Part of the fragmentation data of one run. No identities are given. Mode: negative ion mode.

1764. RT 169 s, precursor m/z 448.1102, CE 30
[61.987,1.00]

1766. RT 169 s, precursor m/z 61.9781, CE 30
[61.987,1.00]

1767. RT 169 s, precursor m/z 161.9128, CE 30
[61.987,0.07] | [115.920,1.00] | [161.913,0.31]

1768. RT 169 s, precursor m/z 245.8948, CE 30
[61.987,1.00] | [199.901,0.37] | [245.895,0.32]

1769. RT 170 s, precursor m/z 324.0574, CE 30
[61.987,1.00] | [175.024,0.06]

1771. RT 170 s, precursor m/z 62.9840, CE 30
[62.984,1.00] | [62.991,0.30]

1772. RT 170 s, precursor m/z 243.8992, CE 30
[61.987,1.00] | [197.906,0.43] | [243.899,0.36]

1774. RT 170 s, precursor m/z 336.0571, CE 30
[61.987,1.00]

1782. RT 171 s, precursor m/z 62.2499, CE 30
[61.987,1.00]

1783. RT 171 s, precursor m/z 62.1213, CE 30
[61.987,1.00]

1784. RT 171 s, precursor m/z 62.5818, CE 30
[61.987,1.00] | [62.984,0.03] | [62.991,0.01]

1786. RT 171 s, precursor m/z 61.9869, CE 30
[61.987,1.00]

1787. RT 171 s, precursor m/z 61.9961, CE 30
[61.987,1.00]

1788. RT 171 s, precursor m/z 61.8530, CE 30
[61.987,1.00]

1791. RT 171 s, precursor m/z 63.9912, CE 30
[63.991,1.00]

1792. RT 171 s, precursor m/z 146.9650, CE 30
[61.987,1.00]

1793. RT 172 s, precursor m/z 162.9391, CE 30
[61.987,1.00] | [116.920,0.12]

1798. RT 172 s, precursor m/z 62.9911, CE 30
[62.984,1.00] | [62.991,0.30]

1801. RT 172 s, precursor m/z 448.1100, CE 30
[61.987,1.00]

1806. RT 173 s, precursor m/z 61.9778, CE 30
[61.987,1.00]

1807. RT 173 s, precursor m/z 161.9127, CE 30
[61.987,0.06] | [115.920,1.00] | [161.913,0.26]

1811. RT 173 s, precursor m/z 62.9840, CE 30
[62.984,1.00] | [62.991,0.30]

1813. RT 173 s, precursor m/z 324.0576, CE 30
[61.987,1.00] | [175.024,0.07]

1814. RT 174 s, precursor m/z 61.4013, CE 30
[61.401,0.73] | [61.726,0.58] | [61.853,1.00]

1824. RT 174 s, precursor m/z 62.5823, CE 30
[61.987,1.00] | [62.984,0.03] | [62.991,0.01]

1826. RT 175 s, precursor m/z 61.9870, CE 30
[61.987,1.00]

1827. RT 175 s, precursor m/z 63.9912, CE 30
[63.991,1.00]

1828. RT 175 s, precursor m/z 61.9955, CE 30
[61.987,1.00]

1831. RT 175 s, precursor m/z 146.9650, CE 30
[61.987,1.00]

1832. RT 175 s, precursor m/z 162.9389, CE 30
[61.987,1.00] | [116.920,0.11]

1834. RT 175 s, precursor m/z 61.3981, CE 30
[61.396,0.28] | [61.400,0.53] | [61.582,0.60] | [61.852,1.00]

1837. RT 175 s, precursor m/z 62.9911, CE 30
[62.984,1.00] | [62.991,0.30]

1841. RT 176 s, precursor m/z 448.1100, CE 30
[61.987,1.00]

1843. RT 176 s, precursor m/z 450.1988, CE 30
[61.987,1.00] | [63.991,0.13]

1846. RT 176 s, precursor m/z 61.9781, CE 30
[61.987,1.00]

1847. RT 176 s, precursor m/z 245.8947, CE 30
[61.987,1.00] | [199.901,0.40] | [245.895,0.40]

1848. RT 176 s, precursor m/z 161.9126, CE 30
[61.987,0.08] | [115.920,1.00] | [161.913,0.29]

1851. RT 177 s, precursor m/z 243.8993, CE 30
[61.987,1.00] | [197.906,0.45] | [243.899,0.43]

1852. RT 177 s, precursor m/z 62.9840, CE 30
[62.984,1.00] | [62.991,0.32]

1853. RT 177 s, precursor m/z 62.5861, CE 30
[61.987,1.00] | [62.984,0.03] | [62.991,0.01]

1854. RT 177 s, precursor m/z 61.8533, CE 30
[61.987,1.00]

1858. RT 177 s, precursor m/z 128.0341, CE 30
[53.154,0.01] | [128.034,1.00]

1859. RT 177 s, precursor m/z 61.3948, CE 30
[61.396,0.84] | [61.580,0.22] | [61.852,1.00]

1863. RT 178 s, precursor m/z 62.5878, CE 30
[61.987,1.00] | [62.984,0.03] | [62.991,0.01]

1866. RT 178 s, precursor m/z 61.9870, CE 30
[61.987,1.00]

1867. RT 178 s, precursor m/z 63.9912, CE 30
[63.991,1.00]

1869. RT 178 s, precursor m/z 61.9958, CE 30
[61.987,1.00]

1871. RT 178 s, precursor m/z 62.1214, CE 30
[61.987,1.00]

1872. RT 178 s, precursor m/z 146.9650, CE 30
[61.987,1.00]

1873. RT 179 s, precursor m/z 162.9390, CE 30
[61.987,1.00] | [116.920,0.11]

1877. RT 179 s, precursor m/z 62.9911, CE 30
[62.984,1.00] | [62.991,0.32]

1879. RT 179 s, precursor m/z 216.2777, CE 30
[57.984,0.61] | [61.987,1.00] | [124.891,0.70] | [191.972,0.65]

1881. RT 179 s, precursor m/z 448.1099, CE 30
[61.987,1.00]

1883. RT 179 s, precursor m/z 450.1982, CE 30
[61.987,1.00] | [63.991,0.10]

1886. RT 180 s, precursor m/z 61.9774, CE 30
[61.987,1.00]

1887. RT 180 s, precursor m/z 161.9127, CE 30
[61.987,0.06] | [115.920,1.00] | [161.913,0.27]

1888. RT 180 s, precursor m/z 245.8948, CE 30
[61.987,1.00] | [199.901,0.44] | [245.895,0.44]

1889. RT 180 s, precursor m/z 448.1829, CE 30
[61.987,1.00]

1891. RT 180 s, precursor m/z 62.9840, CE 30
[62.984,1.00] | [62.991,0.31]

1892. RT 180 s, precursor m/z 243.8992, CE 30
[61.987,1.00] | [197.906,0.43] | [243.899,0.42]

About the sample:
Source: Arabidopsis thaliana
Acquired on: Thermo Q Exactive HF hybrid Orbitrap
Method: HILIC amide, negative mode
Material: plant tissue
Dataset: Arabidopsis Nit1 knockout metabolomics
